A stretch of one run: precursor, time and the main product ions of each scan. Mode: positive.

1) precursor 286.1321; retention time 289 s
286.1321, 100
202.0396, 7
201.0367, 56
173.0394, 5
171.0237, 6
159.0242, 1
151.0773, 1
143.0269, 7
136.0241, 1
135.0202, 12
116.0307, 1
115.0276, 9
112.0481, 3

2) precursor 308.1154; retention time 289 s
308.1152, 100
306.2318, 4
297.1360, 5
293.2214, 4
291.2204, 6
289.1218, 4
288.1372, 4
285.1635, 4
273.9816, 4
273.1802, 4
263.1892, 4
258.1229, 6
248.9685, 5
248.1621, 4
239.1044, 5
226.1636, 4
225.0801, 5
213.1491, 4
185.0475, 4
169.0845, 5
166.9783, 4
158.0467, 5
153.0678, 4
151.0546, 10
149.1105, 4
149.0739, 4
147.0237, 5
146.0723, 4
144.0474, 5
133.0788, 8
128.0521, 6
125.0389, 6
117.0381, 4
114.0467, 6
105.0423, 4
97.0373, 5

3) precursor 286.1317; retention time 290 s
286.1308, 100
275.1557, 2
271.1574, 2
266.1718, 1
258.1335, 2
257.1498, 1
254.1456, 2
253.1370, 3
250.1053, 1
234.1204, 1
227.0771, 2
225.1161, 1
224.0759, 2
209.1245, 2
203.0866, 2
202.0377, 9
201.0376, 62
199.0467, 3
195.1272, 1
185.0349, 2
182.0810, 2
179.0182, 2
173.0416, 3
171.0238, 16
160.0470, 1
159.0196, 3
151.0766, 3
146.0411, 1
143.0270, 9
136.0272, 2
135.0191, 22
133.0074, 1
116.0322, 3
115.0281, 9
112.0509, 4
95.0565, 2

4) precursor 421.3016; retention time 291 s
421.3026, 5
419.2476, 10
404.2899, 21
403.2905, 100
401.2251, 4
385.2752, 4
383.3309, 6
361.2794, 6
357.2357, 4
349.1285, 3
273.1736, 15
273.1444, 4
263.1895, 4
255.1541, 3
245.1782, 4
228.1662, 3
227.1665, 4
217.1070, 4
213.1121, 4
189.0728, 7
185.0770, 3
175.1250, 4
175.0987, 3
175.0529, 4
173.1124, 3
171.0997, 4
169.0798, 4
165.0697, 4
163.1294, 5
149.1082, 6
147.0558, 4
145.0866, 4
135.0957, 6
131.0928, 7
119.0576, 4
81.0384, 7

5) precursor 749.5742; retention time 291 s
376.2856, 4
375.2822, 14
359.2768, 3
358.2739, 28
357.2704, 100
339.2593, 5
321.2490, 2
261.1721, 4
247.1554, 2
243.1959, 3
215.1623, 4
201.1463, 3
195.1201, 3
175.1283, 3
161.1116, 2
147.0948, 3
135.0934, 2

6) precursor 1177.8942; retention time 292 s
786.5995, 4
785.5952, 6
751.5815, 3
750.5782, 9
749.5752, 16
376.2856, 7
375.2819, 27
359.2770, 4
358.2741, 26
357.2705, 100
339.2592, 6
321.2485, 2
261.1709, 2
243.1964, 3
215.1633, 2
195.1197, 2

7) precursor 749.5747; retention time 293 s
617.3333, 2
376.2831, 4
375.2841, 15
359.2792, 3
358.2741, 27
357.2708, 100
339.2598, 6
321.2482, 3
261.1727, 3
243.1957, 2
215.1620, 3
201.1460, 3
195.1193, 3
175.1265, 3
161.1111, 2
147.0950, 3

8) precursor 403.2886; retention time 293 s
403.2903, 100
401.3555, 8
384.2536, 3
344.2573, 5
255.1612, 4
245.1788, 7
237.1480, 4
217.1436, 4
201.1454, 6
199.0946, 4
185.1199, 4
180.0799, 8
175.0937, 5
175.0555, 14
168.0794, 3
167.0668, 4
163.0544, 8
161.1104, 4
161.0743, 4
161.0405, 4
157.0772, 4
151.0507, 5
148.0903, 4
147.0572, 7
145.0766, 4
145.0433, 4
143.0623, 5
135.0580, 6
131.0966, 10
131.0594, 5
129.0437, 6
115.0282, 5
114.0660, 7
107.0234, 4
81.0390, 4
79.0240, 6

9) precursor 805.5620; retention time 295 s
803.5477, 6
416.2791, 3
415.2746, 16
414.2643, 26
413.2603, 100

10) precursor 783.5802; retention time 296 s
393.2833, 5
392.2806, 26
391.2776, 100
376.2854, 2
375.2812, 8
374.2704, 15
373.2661, 55
358.2745, 6
357.2691, 16
356.2576, 11
355.2547, 49
339.2580, 2
338.2467, 4
337.2430, 13
327.2601, 2
319.2319, 4
310.2492, 10
309.2473, 45
245.1400, 2
227.1645, 3
215.1626, 6
213.1460, 2
201.1462, 4
199.1302, 4
185.1145, 2
149.1093, 3
145.0789, 6

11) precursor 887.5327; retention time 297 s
887.5308, 9
884.5339, 4
597.3575, 10
596.3506, 36
595.3519, 83
593.3260, 15
501.3175, 4
499.3117, 7
497.3172, 6
472.2672, 8
471.2668, 24
470.2613, 63
468.2462, 8
432.2697, 8
431.2677, 18
430.2632, 74
428.2573, 5
346.1712, 8
345.1714, 44
344.1662, 10
306.1773, 5
305.1766, 31
303.1582, 38
301.1400, 9
293.1731, 10
287.1612, 4
285.1493, 4
245.1499, 4
242.1391, 4
194.0983, 4
181.0883, 11
180.0820, 100
168.0811, 5
166.0658, 10
162.0713, 4
126.0658, 6

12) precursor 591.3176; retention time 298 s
591.3190, 61
589.3652, 5
589.3180, 4
589.2125, 2
588.3561, 2
470.2585, 5
443.2047, 2
423.2405, 6
422.2372, 22
362.2207, 2
349.1628, 3
348.1557, 19
347.1514, 84
345.1713, 5
305.1735, 3
299.1728, 2
286.0633, 3
258.1555, 15
257.1505, 100
255.1353, 4
245.1477, 4
244.1348, 3
243.1352, 23
230.1549, 3
229.1532, 6
228.1073, 3
215.0999, 3
214.0919, 3
212.1150, 2
199.0719, 2
181.0856, 8
180.0832, 61
168.0446, 4
166.0665, 3
138.0704, 2
134.0717, 17

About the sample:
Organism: Homo sapiens
Acquired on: maXis
This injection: material: feces on swab; treatment: storage in 95% ethanol
Project: 20200205 FecalKit LCMS Evaluation
